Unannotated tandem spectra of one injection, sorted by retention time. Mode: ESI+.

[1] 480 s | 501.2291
Dominant (25-100%): 473.1995, 501.2308 | Intermediate (5-25%): 136.9332, 164.9633, 182.9765, 200.9811, 218.9945, 239.0005, 259.1000, 337.2035, 356.1476, 445.2034, 485.3486, 499.2934

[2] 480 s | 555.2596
Dominant (25-100%): 165.0543, 403.1374, 552.3608 | Intermediate (5-25%): 135.1185, 151.0750, 153.1274, 166.0556, 207.0262, 215.1043, 265.0710, 404.1413, 446.1547, 553.2960, 553.3604

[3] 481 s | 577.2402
Dominant (25-100%): 537.2482, 577.2414 | Intermediate (5-25%): 116.0729, 271.0599, 349.1383, 441.1165, 507.2498, 538.2554, 559.2274 | Minor (0-5%): 346.2401, 350.1487, 398.0981, 501.2332, 547.1973

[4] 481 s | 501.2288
Dominant (25-100%): 164.9619, 319.1937, 337.2052, 501.2318 | Intermediate (5-25%): 182.9730, 200.9856, 220.9892, 257.0098, 259.0981, 260.1057, 281.0755, 299.0894, 338.2123, 473.1950

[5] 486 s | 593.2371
Dominant (25-100%): 441.1178, 593.2374 | Intermediate (5-25%): 133.0971, 259.0919, 337.2002, 349.1550, 384.0920, 411.0642, 426.0931, 442.1215, 591.2255 | Minor (0-5%): 125.0562, 267.1214, 351.1811

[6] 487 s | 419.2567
Dominant (25-100%): 155.0110, 183.0420 | Intermediate (5-25%): 98.9840, 184.0461, 237.2222, 389.0855 | Minor (0-5%): 95.0869, 135.1152, 137.1344, 156.0123, 328.0597, 362.0943, 401.1182, 404.1075

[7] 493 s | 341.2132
Dominant (25-100%): 341.2113 | Intermediate (5-25%): 119.0851, 123.0479, 161.1338, 163.0440, 213.0703, 236.0871, 237.1159, 255.0619, 283.0314, 283.2605, 308.6661, 309.0870, 323.3528

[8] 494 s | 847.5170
Dominant (25-100%): 847.5176 | Intermediate (5-25%): 519.2899, 844.4858 | Minor (0-5%): 261.2211, 336.2680, 351.2167, 497.3161, 520.3018, 533.2682, 569.2916, 570.2938, 807.9982, 843.4814, 845.4968

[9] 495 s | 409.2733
Dominant (25-100%): 151.0743, 165.0902, 221.1500, 391.2536, 409.2687 | Intermediate (5-25%): 93.0680, 95.0481, 95.0875, 105.0686, 107.0864, 147.0798, 222.1587, 229.0844, 287.1935

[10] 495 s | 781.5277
Dominant (25-100%): 781.5271 | Minor (0-5%): 200.9795, 230.1497, 267.0305, 289.0690, 413.1232, 432.2466, 457.2691, 463.3012, 473.1946, 520.1990, 594.2047, 777.5800, 778.5806

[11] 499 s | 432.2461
Dominant (25-100%): 429.3185, 430.3231, 432.2465 | Intermediate (5-25%): 211.0646, 224.0830, 229.0746, 247.0853, 293.1349, 317.1725, 335.1889, 335.2583, 367.1805, 385.1921 | Minor (0-5%): 97.0287

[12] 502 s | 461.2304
Dominant (25-100%): 337.2739, 459.2481, 461.2304 | Intermediate (5-25%): 148.9962, 183.0438, 263.0933, 281.1056, 299.1230, 322.1204, 331.1237, 335.2550, 351.2497, 380.2105 | Minor (0-5%): 311.2565

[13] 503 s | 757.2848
Dominant (25-100%): 757.2842 | Intermediate (5-25%): 411.0712, 426.0892, 441.1224, 621.1631, 727.2342 | Minor (0-5%): 185.0216, 237.0724, 401.1277, 412.0693, 440.1091, 442.1222, 461.2222, 754.7689

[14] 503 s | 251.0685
Dominant (25-100%): 251.0705 | Intermediate (5-25%): 81.0678, 85.0632, 111.0800, 115.0716, 123.0134, 131.0813, 137.0572, 193.0846, 205.1175, 225.0082, 232.0792, 244.1319

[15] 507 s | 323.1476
Dominant (25-100%): 281.0834, 323.1494 | Intermediate (5-25%): 219.1790, 290.0809, 299.0931, 321.2382 | Minor (0-5%): 111.1140, 169.0643, 202.9905, 213.0512, 241.0904, 243.0585, 244.1060, 282.0842

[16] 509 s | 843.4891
Dominant (25-100%): 843.4854 | Intermediate (5-25%): 535.2898, 549.2681, 841.4764 | Minor (0-5%): 143.0885, 185.0708, 251.1287, 261.0934, 331.1880, 519.2929, 538.1234, 550.2725, 604.1583, 659.0858

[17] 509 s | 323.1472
Dominant (25-100%): 281.0792, 323.1487 | Intermediate (5-25%): 171.0808, 215.0846, 229.0873, 233.0736, 241.0428, 243.0609, 253.0871, 282.0814, 297.1086, 307.2692, 321.1488, 321.2408

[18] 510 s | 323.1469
Dominant (25-100%): 281.0791, 323.1479 | Intermediate (5-25%): 109.0716, 124.0299, 192.0778, 197.0580, 229.0862, 240.0806, 241.0455, 252.0865, 259.9915, 297.1126, 299.0923, 321.2424

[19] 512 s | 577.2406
Dominant (25-100%): 296.1638, 297.1660, 441.1157, 577.2450 | Intermediate (5-25%): 180.0824, 208.0768, 227.0927, 240.1010, 345.2390, 346.2487, 349.1414, 411.0706, 442.1155, 491.2690

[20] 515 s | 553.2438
Dominant (25-100%): 553.2437 | Intermediate (5-25%): 437.2024, 525.2513, 526.2500 | Minor (0-5%): 393.2031, 407.2238, 423.1855, 438.2094, 452.2146, 465.1942, 465.2194, 481.2633, 525.1893, 535.2378

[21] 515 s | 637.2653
Dominant (25-100%): 637.2696 | Intermediate (5-25%): 311.1540, 377.2630, 499.2130, 507.2282, 518.2256, 529.2211, 531.2001, 545.2086, 546.2196, 564.2423, 619.2560, 621.2334, 634.4183

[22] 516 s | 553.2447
Dominant (25-100%): 525.2547, 553.2433 | Intermediate (5-25%): 151.0738, 211.0848, 250.1615, 268.1684, 406.2147, 419.1348, 424.2150, 437.1940, 463.2980, 467.2174, 483.2508, 551.3560

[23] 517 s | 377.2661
Dominant (25-100%): 377.2685 | Intermediate (5-25%): 254.0820 | Minor (0-5%): 116.0620, 123.0375, 173.0597, 184.0751, 208.0719, 218.1292, 265.0807, 313.1342, 337.2092, 374.2533, 375.2134, 375.2472

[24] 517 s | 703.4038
Dominant (25-100%): 346.2426, 349.1428, 425.1851, 608.2649, 700.4459, 703.4064 | Intermediate (5-25%): 165.0522, 377.2723, 519.3019, 609.2608, 699.4423, 700.2672, 701.2704, 701.4588

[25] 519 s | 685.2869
Dominant (25-100%): 685.2887 | Intermediate (5-25%): 337.2051, 349.1723, 373.1367, 393.2166, 440.2047, 448.2206, 453.2389, 454.2314, 465.2295, 504.2640, 569.2335, 570.2457, 579.2415

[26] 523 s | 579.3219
Dominant (25-100%): 236.1459, 296.1644 | Intermediate (5-25%): 180.0790, 208.0758, 237.1452, 240.1020, 271.0583, 284.1692, 297.1675, 349.1413, 350.1476, 405.2318, 535.2722, 536.2676

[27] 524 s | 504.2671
Dominant (25-100%): 249.0835, 259.1000, 269.1021, 281.0811, 349.1839, 365.1555, 365.6522, 367.1831, 455.2315, 456.2308, 463.2265, 504.2699 | Intermediate (5-25%): 228.0606, 255.0857

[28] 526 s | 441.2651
Dominant (25-100%): 155.0102, 183.0428, 313.2744, 441.2650 | Intermediate (5-25%): 98.9847, 109.1011, 127.0146, 201.0535, 273.0762, 314.2784, 337.2063, 421.2763, 439.2462 | Minor (0-5%): 422.2782

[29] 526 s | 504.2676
Dominant (25-100%): 215.0276, 245.1167, 251.0951, 326.6669, 335.2545, 349.1649, 365.1503, 366.1542, 367.1796, 368.1882, 455.2330, 455.7256, 501.3558, 502.3593

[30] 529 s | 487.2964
Dominant (25-100%): 263.0464, 319.1096, 375.1733, 376.1765, 431.2345, 487.2911 | Intermediate (5-25%): 95.0865, 148.9986, 259.0926, 264.0545, 320.1130, 339.2941, 432.2402, 485.3185

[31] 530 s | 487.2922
Dominant (25-100%): 148.9968, 263.0436, 319.1081, 375.1703, 431.2354, 487.2865 | Intermediate (5-25%): 187.0335, 259.0938, 317.1735, 339.2883, 340.2853, 376.1731, 432.2325, 485.3512

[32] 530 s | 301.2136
Dominant (25-100%): 301.2114 | Intermediate (5-25%): 109.1003, 135.0825, 163.0385, 163.0759, 195.0990, 214.1245, 241.1425, 266.2066, 280.2507 | Minor (0-5%): 110.0569, 243.1107, 259.1600, 282.2758

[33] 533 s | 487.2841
Dominant (25-100%): 148.9967, 487.2818 | Intermediate (5-25%): 263.0475, 319.1075, 339.2914, 375.1741, 431.2370 | Minor (0-5%): 95.0878, 135.1157, 167.0103, 320.1106, 340.2901, 375.2159, 376.1777

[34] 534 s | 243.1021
Dominant (25-100%): 189.0548, 243.1038 | Intermediate (5-25%): 128.0620, 131.0483, 169.0660, 173.0580, 175.0415, 187.0363, 201.0539, 213.0562 | Minor (0-5%): 157.0653, 181.0693, 185.0564, 190.0622

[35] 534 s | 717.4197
Dominant (25-100%): 717.4197 | Intermediate (5-25%): 149.0007, 209.0841, 229.0944, 335.2611, 439.2002, 487.2888, 488.2854, 519.2910, 622.2871, 648.7722, 669.2914 | Minor (0-5%): 218.0822, 243.0813

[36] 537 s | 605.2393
Dominant (25-100%): 605.2412 | Intermediate (5-25%): 243.1671, 349.1432, 401.1221, 415.1904, 446.2135, 447.2248, 487.2203, 501.2273, 521.2224, 531.2449, 546.2256, 547.2355, 549.2521

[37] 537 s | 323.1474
Dominant (25-100%): 281.0766, 323.1481 | Intermediate (5-25%): 93.0686, 115.0685, 147.1054, 174.1320, 181.0556, 239.0687, 241.0492, 247.0503, 259.0960, 260.0937, 282.0845, 299.0854

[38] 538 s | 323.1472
Dominant (25-100%): 281.0766, 323.1476 | Intermediate (5-25%): 119.0460, 196.1103, 213.0509, 241.0520, 255.0564, 263.2003, 264.1455, 272.0966, 276.0876, 282.1556, 285.1102, 299.0905

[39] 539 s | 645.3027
Dominant (25-100%): 645.3053 | Intermediate (5-25%): 229.0860, 235.0908, 263.0475, 291.1948, 335.2608, 351.1113, 398.0938, 615.2633, 627.2819, 642.4614, 643.2775, 643.3287, 643.3840

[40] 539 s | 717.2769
Dominant (25-100%): 241.0737, 400.1472, 414.1798, 429.1878, 474.2788, 483.1652, 585.2322, 587.2236, 605.2428, 629.2274, 630.2108, 630.2772, 646.3092, 717.2751

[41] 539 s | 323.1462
Dominant (25-100%): 281.0773, 323.1470 | Intermediate (5-25%): 115.0568, 115.9574, 135.1181, 159.0367, 191.1698, 225.0900, 239.0712, 243.0654, 253.0854, 282.0833, 297.1110, 311.3010

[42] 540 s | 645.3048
Dominant (25-100%): 645.3023 | Intermediate (5-25%): 81.0695, 125.0537, 297.0862, 365.2293, 398.1021, 520.6365, 616.2516, 625.4443, 641.2634, 642.2504, 642.4283, 643.3024, 643.4659

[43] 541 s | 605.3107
Dominant (25-100%): 345.2484, 347.2574, 349.1436, 401.1266, 475.2146, 519.2391, 547.2366, 548.2383, 605.3018 | Intermediate (5-25%): 292.1843, 371.0801, 433.1981, 446.2054, 487.2109

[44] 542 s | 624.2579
Dominant (25-100%): 165.0527, 165.0954, 461.1859, 475.2185, 507.2442, 523.2316, 607.4332, 622.0198, 624.2501 | Intermediate (5-25%): 434.2089, 446.2013, 476.2199, 553.2206, 621.2744

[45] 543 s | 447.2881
Dominant (25-100%): 155.0099, 183.0427 | Intermediate (5-25%): 112.9930, 130.0741, 163.1503, 165.0941, 182.9986, 184.0313, 228.1865, 235.1013, 329.9211, 359.1519, 367.1841, 445.3072

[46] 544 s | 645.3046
Dominant (25-100%): 645.3073 | Intermediate (5-25%): 151.0738, 197.0795, 213.0569, 268.1771, 323.1471, 327.2365, 345.3004, 411.7200, 485.2265, 504.8238, 598.2828, 642.4212, 643.4250

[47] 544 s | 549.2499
Dominant (25-100%): 549.2507 | Intermediate (5-25%): 323.1519, 421.2414, 433.2061, 461.1956, 493.2640, 503.2396, 521.2556 | Minor (0-5%): 182.9739, 357.2377, 419.2231, 433.2415, 448.2205, 522.2556

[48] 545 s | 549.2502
Dominant (25-100%): 549.2504 | Intermediate (5-25%): 405.2067, 420.2278, 433.1986, 434.2017, 494.2576, 503.2456, 521.2523 | Minor (0-5%): 406.2080, 421.2392, 475.2069, 493.2632, 504.2457, 522.2566

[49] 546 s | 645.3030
Dominant (25-100%): 291.1935, 335.2584, 645.3012 | Intermediate (5-25%): 125.0964, 309.1744, 365.2245, 403.1847, 415.2824, 482.3497, 503.2514, 598.2697, 605.3130, 625.4414, 643.4601

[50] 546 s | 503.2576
Dominant (25-100%): 347.1542, 365.1626, 503.2606 | Intermediate (5-25%): 182.9763, 209.0495, 251.0718, 261.0986, 277.2134, 278.2177, 283.1302, 336.1291, 383.1806, 422.2310, 462.2202

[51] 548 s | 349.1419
Dominant (25-100%): 349.1446 | Intermediate (5-25%): 96.0923, 131.0880, 133.9790, 137.0096, 167.0130, 231.9965, 233.1076, 237.2220, 275.1953, 307.0701, 319.0450, 331.1733, 347.2002

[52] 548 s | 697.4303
Dominant (25-100%): 697.4332 | Intermediate (5-25%): 109.1008, 131.0856, 185.1314, 238.0821, 241.0473, 267.1613, 389.2337, 390.2434, 476.2068, 534.1509, 589.2471, 681.2300, 695.4045

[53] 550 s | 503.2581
Dominant (25-100%): 364.1451, 365.1636, 373.1501, 501.2681, 501.3524, 503.2590 | Intermediate (5-25%): 173.0518, 177.1130, 259.1010, 347.1461, 353.1566, 364.6524, 422.2481, 500.3479

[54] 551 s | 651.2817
Dominant (25-100%): 490.2001, 545.2186, 563.2380, 573.2137, 651.2811 | Intermediate (5-25%): 347.1391, 444.2005, 475.1857, 475.2073, 517.2214, 518.2309, 535.2371, 605.2326, 611.2473

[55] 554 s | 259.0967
Dominant (25-100%): 259.0968 | Intermediate (5-25%): 189.0529, 205.0504, 217.0487, 227.0690, 229.0490 | Minor (0-5%): 161.0582, 201.0542, 203.0336, 213.0527, 216.0373, 230.0506, 243.0673, 244.0746

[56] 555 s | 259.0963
Dominant (25-100%): 229.0478, 259.0970 | Intermediate (5-25%): 189.0541, 201.0554, 205.0500, 217.0478, 227.0697, 230.0519 | Minor (0-5%): 161.0599, 173.0600, 202.0247, 213.0503, 228.0774, 243.0628

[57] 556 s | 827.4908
Dominant (25-100%): 827.4896 | Intermediate (5-25%): 331.1859, 519.2936, 520.2987, 825.5302 | Minor (0-5%): 133.0979, 243.0859, 273.1852, 333.2054, 335.2593, 549.2636, 550.2730, 551.2900, 627.4489

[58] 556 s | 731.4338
Dominant (25-100%): 453.2106, 731.4344 | Intermediate (5-25%): 278.2453, 519.2939 | Minor (0-5%): 389.1906, 450.7483, 454.2221, 476.6904, 550.4980, 559.2705, 701.2114, 729.3937, 729.4291, 729.4964

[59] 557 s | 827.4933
Dominant (25-100%): 827.4930 | Intermediate (5-25%): 331.1870, 519.2903, 549.2708, 551.2812 | Minor (0-5%): 333.2038, 335.2542, 520.2894, 521.2979, 550.2721, 552.2848, 765.5291, 825.5219, 825.5452

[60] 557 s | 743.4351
Dominant (25-100%): 743.4352 | Intermediate (5-25%): 465.2082, 519.2927 | Minor (0-5%): 243.0833, 247.1308, 299.1161, 335.2589, 466.2119, 520.2957, 542.3997, 740.4248, 740.9313, 741.4307, 741.9252

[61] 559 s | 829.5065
Dominant (25-100%): 829.5079 | Intermediate (5-25%): 333.2039, 519.2861, 551.2847, 827.4865 | Minor (0-5%): 104.0695, 201.0350, 243.0839, 275.2007, 373.1100, 520.3013, 552.2831, 743.4235, 827.3779

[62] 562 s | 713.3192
Dominant (25-100%): 544.2157, 545.2151, 663.2855, 664.2828, 713.3206 | Intermediate (5-25%): 459.2158, 515.2297, 517.2230, 533.2186, 573.2479, 589.2458, 590.2527, 607.2531, 695.3142

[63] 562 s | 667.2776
Dominant (25-100%): 579.2243, 580.2703, 592.1525, 652.1772, 667.2792 | Intermediate (5-25%): 517.2256, 520.1348, 535.2358, 561.2190, 581.2735, 593.1481, 594.1550, 653.1772, 654.1750

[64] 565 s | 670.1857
Dominant (25-100%): 592.1533, 593.1605, 594.1558, 652.1750, 653.1808, 654.1759 | Intermediate (5-25%): 505.1472, 520.1225, 522.1398, 546.1530, 547.1257, 595.1570, 655.1840, 667.3161

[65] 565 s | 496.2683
Dominant (25-100%): 317.1811, 487.2611, 487.7672 | Intermediate (5-25%): 89.0617, 183.0649, 265.0880, 293.0550, 315.1646, 333.1747, 335.1894, 349.1603, 479.3965, 488.2654, 494.3521

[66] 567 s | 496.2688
Dominant (25-100%): 267.1056, 335.1937, 479.3991, 487.2632, 487.7662, 488.2697 | Intermediate (5-25%): 251.0681, 266.0970, 285.2815, 317.1764, 333.1708, 488.7743, 494.3967, 494.4184

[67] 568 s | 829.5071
Dominant (25-100%): 829.5081 | Intermediate (5-25%): 519.2932, 520.3009, 551.2845 | Minor (0-5%): 243.0827, 319.1948, 333.2007, 335.2571, 337.2083, 497.3105, 547.2638, 548.2843, 552.2862, 827.4810

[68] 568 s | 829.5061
Dominant (25-100%): 829.5062 | Intermediate (5-25%): 519.2917, 551.2826 | Minor (0-5%): 261.2235, 319.1885, 333.2046, 335.2540, 336.2599, 337.1995, 520.2925, 521.2988, 548.2809, 552.2935, 827.5012

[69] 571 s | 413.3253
Dominant (25-100%): 413.3252 | Intermediate (5-25%): 85.1034, 95.0877, 136.0723, 189.1663, 205.2065, 247.2396, 283.0861, 358.2230, 379.1226, 393.3412, 411.1276, 411.2109, 411.2653

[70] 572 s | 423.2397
Dominant (25-100%): 284.1263, 317.1831, 335.1877, 349.1664, 367.1758, 374.2020, 374.6969, 423.2418 | Intermediate (5-25%): 127.0350, 285.1290, 331.1595, 335.2577, 368.1777, 414.2388

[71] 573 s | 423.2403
Dominant (25-100%): 158.9937, 269.1121, 284.1287, 317.1804, 335.1940, 367.1851, 374.2044, 421.2185, 423.2414 | Intermediate (5-25%): 159.1154, 238.0611, 255.0926, 335.2680, 350.1805

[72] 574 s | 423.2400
Dominant (25-100%): 255.0930, 284.1324, 335.2541, 349.1667, 367.1795, 374.2049, 423.2408 | Intermediate (5-25%): 109.1024, 191.0759, 247.0850, 298.1166, 317.1807, 329.1945, 421.2923

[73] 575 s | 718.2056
Dominant (25-100%): 470.1125, 483.1205, 484.1284, 486.1276, 644.1688, 646.1764, 672.1644, 718.2029 | Intermediate (5-25%): 471.1132, 472.1102, 487.1393, 645.1700, 673.1705, 674.1662

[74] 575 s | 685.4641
Dominant (25-100%): 599.1737, 645.3028, 682.5019, 683.5112, 685.4650 | Intermediate (5-25%): 351.2141, 555.1938, 557.1830, 600.1790, 601.1725, 646.3046, 647.3104, 682.4344, 683.4452

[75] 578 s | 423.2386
Dominant (25-100%): 269.1035, 273.0976, 284.1284, 317.1834, 335.1901, 349.1698, 367.1798, 374.7157, 382.2007, 423.2398 | Intermediate (5-25%): 158.9966, 183.0379, 275.1346, 287.1118

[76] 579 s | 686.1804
Dominant (25-100%): 453.1168, 555.1829, 599.1691, 600.1677, 601.1691, 602.1707, 645.3003, 646.3027, 666.1916, 683.4441 | Intermediate (5-25%): 351.2170, 582.1642, 584.1563, 682.5020

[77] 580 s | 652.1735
Dominant (25-100%): 490.1218, 522.1201, 547.1312, 592.1539, 652.1768 | Intermediate (5-25%): 95.0848, 230.0912, 315.1813, 424.2523, 479.1220, 503.1290, 532.1624, 534.1249, 573.2516

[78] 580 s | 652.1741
Dominant (25-100%): 520.1362, 592.1581, 594.1514, 652.1773 | Intermediate (5-25%): 476.1072, 490.1148, 491.1196, 519.1272, 522.1510, 535.1268, 546.1455, 565.1442, 593.1637, 649.3856

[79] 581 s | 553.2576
Dominant (25-100%): 553.2556 | Intermediate (5-25%): 385.1266 | Minor (0-5%): 117.0719, 132.1003, 135.0070, 183.0772, 200.1543, 211.1069, 225.1078, 326.1626, 335.1458, 394.7275, 423.7418, 551.3120

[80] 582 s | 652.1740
Dominant (25-100%): 592.1557, 593.1554, 594.1536, 633.2726, 652.1744 | Intermediate (5-25%): 221.1095, 423.7339, 490.1151, 491.1279, 522.1301, 546.1437, 564.1583, 620.1589, 622.1459

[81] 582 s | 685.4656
Dominant (25-100%): 645.3018, 646.3124, 685.4622 | Intermediate (5-25%): 143.0860, 173.1363, 407.2382, 592.1549, 647.3085, 666.1879, 668.1981, 682.4514, 682.4998, 683.4481, 683.5060

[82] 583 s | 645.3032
Dominant (25-100%): 645.3032 | Intermediate (5-25%): 133.0996, 275.1907, 335.2596, 348.1482, 398.0955, 441.1284, 496.1634, 517.3950, 593.2576, 615.2540, 641.4112, 642.2928, 642.3771

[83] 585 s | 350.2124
Dominant (25-100%): 350.2115 | Intermediate (5-25%): 101.0626, 107.0500, 162.9924, 179.0686, 181.0883, 229.0883, 243.0645, 283.1105, 284.9889, 293.1691, 314.6752, 327.0378, 348.1473

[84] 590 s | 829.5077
Dominant (25-100%): 825.4712, 826.4805, 827.4884, 829.5058 | Intermediate (5-25%): 335.2627, 453.2039, 519.2961, 520.2845, 524.4404, 593.2673 | Minor (0-5%): 83.0871, 235.2067, 547.2430, 551.2858

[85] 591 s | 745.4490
Dominant (25-100%): 745.4521 | Intermediate (5-25%): 123.0402, 138.9002, 169.0969, 243.0802, 402.1730, 444.3630, 465.2050, 483.3867, 521.3081 | Minor (0-5%): 209.0874, 327.1724, 337.2792, 743.3209

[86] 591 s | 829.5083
Dominant (25-100%): 519.2925, 827.4932, 829.5053 | Intermediate (5-25%): 332.1951, 333.2059, 520.2998, 521.3099, 541.4352, 549.2728, 551.2816, 665.4242, 825.4665, 826.3036, 826.4767

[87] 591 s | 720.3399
Dominant (25-100%): 543.4007, 661.3226, 662.3283, 720.3442 | Intermediate (5-25%): 81.0724, 281.1743, 337.2751, 502.2123, 544.4117, 545.2487, 560.2689, 561.2553, 646.2982, 663.3319

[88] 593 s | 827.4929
Dominant (25-100%): 827.4943 | Intermediate (5-25%): 519.2913, 520.2991, 549.2692 | Minor (0-5%): 149.1355, 291.1928, 331.1860, 335.2573, 365.2333, 547.2444, 550.2678, 551.2772, 824.5034, 825.4683

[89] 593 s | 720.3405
Dominant (25-100%): 560.2628, 661.3282, 720.3381 | Intermediate (5-25%): 475.2108, 532.2596, 545.2414, 546.2414, 559.2626, 561.2688, 619.2902, 633.3325, 646.3088, 662.3362, 663.3273

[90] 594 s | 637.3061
Dominant (25-100%): 337.0237, 393.0863, 581.2451, 637.3082 | Intermediate (5-25%): 147.1162, 163.0168, 239.0461, 525.1829, 526.1824, 582.2457, 634.1429, 635.1419 | Minor (0-5%): 469.1212, 635.2830

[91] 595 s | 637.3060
Dominant (25-100%): 337.0236, 634.1441, 635.1477, 637.3055 | Intermediate (5-25%): 147.1121, 313.1993, 331.2165, 393.0890, 525.1771, 526.1806, 574.2593, 581.2392, 582.2484, 634.2732

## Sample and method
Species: Citrus sinensis
Acquired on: maXis 4G
Preparation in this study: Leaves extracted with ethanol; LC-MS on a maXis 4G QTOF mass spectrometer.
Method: maXis 4G LC-MS
Extract: ethanol
Material: leaf
Dataset: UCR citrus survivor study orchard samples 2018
